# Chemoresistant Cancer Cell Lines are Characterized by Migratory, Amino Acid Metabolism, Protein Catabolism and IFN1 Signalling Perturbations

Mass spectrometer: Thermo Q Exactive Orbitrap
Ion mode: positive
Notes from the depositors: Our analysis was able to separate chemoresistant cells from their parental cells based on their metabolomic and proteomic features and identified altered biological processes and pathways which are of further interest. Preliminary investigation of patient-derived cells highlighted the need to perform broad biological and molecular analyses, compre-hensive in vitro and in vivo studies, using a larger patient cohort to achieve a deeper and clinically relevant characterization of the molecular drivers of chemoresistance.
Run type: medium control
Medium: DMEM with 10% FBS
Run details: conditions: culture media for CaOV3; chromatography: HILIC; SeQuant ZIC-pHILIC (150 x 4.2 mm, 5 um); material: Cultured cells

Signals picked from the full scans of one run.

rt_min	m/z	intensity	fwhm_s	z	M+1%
10.50	395.2150	6.2e5	8	-	-
10.51	139.0978	1.8e6	22	-	-
10.51	85.0522	1.1e6	19	-	-
10.51	180.0325	9.5e5	13	-	-
10.51	324.8257	7.8e5	18	-	-
10.51	167.0896	6.0e5	5	-	-
10.53	130.0094	1.2e6	6	-	-
10.53	301.1506	9.9e5	11	-	-
10.53	538.1177	6.6e5	5	-	-
10.54	512.1073	1.4e6	18	-	-
10.54	452.0444	6.5e5	16	-	-
10.54	511.1073	5.9e5	11	-	-
10.56	450.1936	1.2e6	12	-	-
10.56	322.8277	5.5e5	6	-	-
10.57	477.2048	2.1e6	14	-	-
10.57	194.0847	1.4e6	28	-	-
10.57	540.1196	7.9e5	6	-	-
10.57	349.7662	6.5e5	5	-	-
10.59	499.1863	2.5e6	16	-	-
10.59	130.0695	1.7e6	12	-	-
10.59	327.2060	9.1e5	17	-	-
10.59	368.1483	8.3e5	16	-	-
10.59	140.0681	6.8e5	5	-	-
10.60	103.9588	7.1e5	10	-	-
10.62	383.2171	8.3e5	22	-	-
10.63	160.0967	1.2e6	12	-	-
10.65	106.0865	1.5e6	23	-	-
10.65	472.1752	1.2e6	16	-	-
10.65	303.0563	9.3e5	11	-	-
10.66	584.1913	1.1e6	10	-	-
10.68	280.1389	2.8e6	39	-	-
10.68	405.8066	1.3e6	24	-	-
10.68	276.1955	8.5e5	15	-	-
10.68	201.0868	7.5e5	6	-	-
10.68	258.1085	5.9e5	6	-	-
10.69	118.0695	3.2e6	5	-	-
10.69	277.0618	2.1e6	14	-	-
10.69	144.9601	1.5e6	11	-	-
10.69	454.1525	1.0e6	8	-	-
10.69	237.0870	5.8e5	6	-	-
10.71	229.0850	2.6e6	13	-	-
10.71	118.0522	1.3e6	9	-	-
10.71	472.1399	1.0e6	14	-	-
10.71	212.8974	9.4e5	5	-	-
10.72	455.2051	3.4e6	11	-	-
10.72	358.2698	2.0e6	23	-	-
10.72	457.2048	1.6e6	11	-	-
10.72	131.3375	1.2e6	18	-	-
10.72	235.9256	8.9e5	10	-	-
10.72	406.3072	6.8e5	7	-	-
10.74	118.1032	3.1e6	8	-	-
10.74	118.0980	3.1e6	13	-	-
10.74	223.0327	2.6e6	15	-	-
10.74	118.1210	2.1e6	11	-	-
10.74	237.0485	1.6e6	14	-	-
10.74	311.9655	1.5e6	21	-	-
10.74	115.0755	1.1e6	17	-	-
10.74	372.1975	1.0e6	14	-	-
10.74	174.1310	6.6e5	6	-	-
10.75	119.0834	2.6e6	13	-	-
10.75	458.2024	1.2e6	7	-	-
10.77	190.0825	2.1e6	16	-	-
10.77	235.1652	1.8e6	11	-	-
10.77	138.1158	1.0e6	14	-	-
10.78	326.1087	2.5e6	13	-	-
10.78	174.1239	2.4e6	18	-	-
10.78	132.1393	1.8e6	12	-	-
10.80	235.0508	2.9e6	16	-	-
10.80	456.2060	1.7e6	12	-	-
10.80	514.3127	8.8e5	26	-	-
10.81	309.9671	1.6e6	20	-	-
10.81	154.0839	1.3e6	12	-	-
10.81	325.1121	1.1e6	13	-	-
10.83	535.1990	1.1e6	9	-	-
10.83	272.0909	8.0e5	9	-	-
10.84	504.3279	1.5e6	19	-	-
10.84	212.0873	1.4e6	5	-	-
10.84	132.8738	1.3e6	7	-	-
10.84	250.0146	1.1e6	14	-	-
10.84	476.3282	8.4e5	8	-	-
10.86	132.0782	8.9e5	9	-	-
10.86	557.1797	6.9e5	8	-	-
10.87	349.7665	7.0e5	6	-	-
10.87	682.5186	6.8e5	18	-	-
10.87	356.2793	6.3e5	10	-	-
10.87	359.2732	4.7e5	5	-	-
10.89	146.9917	9.4e5	9	-	-
10.89	122.0690	8.1e5	7	-	-
10.89	215.0356	6.3e5	9	-	-
10.89	181.1128	5.9e5	9	-	-
10.89	160.0968	5.4e5	12	-	-
10.89	462.3503	5.1e5	5	-	-
10.92	144.9599	2.2e6	8	-	-
10.92	132.0883	1.9e6	5	-	-
10.92	102.0664	1.5e6	9	-	-
10.92	146.9583	9.1e5	11	-	-
10.92	413.2889	6.3e5	13	-	-
10.92	600.4045	5.6e5	5	-	-
10.93	145.0015	2.2e6	13	-	-
10.95	157.0972	2.1e6	15	-	-
